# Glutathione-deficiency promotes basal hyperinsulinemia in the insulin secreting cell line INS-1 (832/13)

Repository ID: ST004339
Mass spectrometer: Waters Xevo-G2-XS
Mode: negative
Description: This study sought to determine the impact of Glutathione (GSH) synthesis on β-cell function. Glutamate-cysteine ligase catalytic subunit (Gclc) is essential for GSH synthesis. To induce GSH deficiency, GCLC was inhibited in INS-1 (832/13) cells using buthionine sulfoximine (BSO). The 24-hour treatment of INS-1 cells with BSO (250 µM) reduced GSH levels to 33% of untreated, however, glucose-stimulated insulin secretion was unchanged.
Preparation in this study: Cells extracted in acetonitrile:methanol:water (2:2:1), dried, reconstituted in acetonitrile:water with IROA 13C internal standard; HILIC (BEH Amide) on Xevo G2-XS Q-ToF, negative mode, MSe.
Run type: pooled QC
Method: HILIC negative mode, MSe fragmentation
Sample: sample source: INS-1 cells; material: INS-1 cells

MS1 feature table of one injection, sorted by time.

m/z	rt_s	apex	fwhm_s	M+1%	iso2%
272.086	479	1.0e4	4	-	-
778.205	479	8.5e3	5	-	-
665.152	479	8.1e3	5	-	-
482.099	479	6.3e3	5	-	-
232.925	479	3.9e3	6	-	-
631.200	479	3.6e3	5	-	-
749.185	480	3.5e4	5	32	-
306.074	480	1.6e4	7	-	-
495.955	480	1.2e4	11	-	-
500.099	480	1.1e4	5	-	-
753.173	480	8.1e3	6	40	105
540.053	480	7.0e3	9	51	-
498.958	480	6.6e3	7	-	-
563.123	480	6.3e3	9	-	-
455.997	480	4.7e3	9	-	-
424.045	480	4.4e3	16	-	-
411.115	480	4.3e3	5	-	-
415.991	480	3.9e3	5	-	-
316.082	480	3.5e3	30	-	-
425.080	481	6.4e4	34	-	-
308.099	481	3.5e4	81	-	-
402.010	481	2.7e4	5	-	-
217.119	481	1.5e4	7	-	-
319.061	481	1.4e4	5	-	-
461.949	481	1.3e4	4	-	-
497.971	481	1.2e4	5	-	-
132.029	481	1.1e4	15	-	-
669.150	481	1.0e4	5	-	-
584.137	481	8.7e3	5	-	-
609.188	481	6.3e3	4	-	-
209.030	481	6.3e3	17	-	-
290.087	481	5.9e3	76	-	-
496.985	481	5.9e3	6	-	-
204.050	481	5.6e3	62	-	-
184.986	481	4.3e3	15	-	-
246.061	481	4.3e3	35	-	-
292.944	481	4.1e3	10	-	-
186.040	481	3.7e3	45	-	-
376.103	481	3.5e3	7	-	-
468.030	481	3.3e3	10	-	-
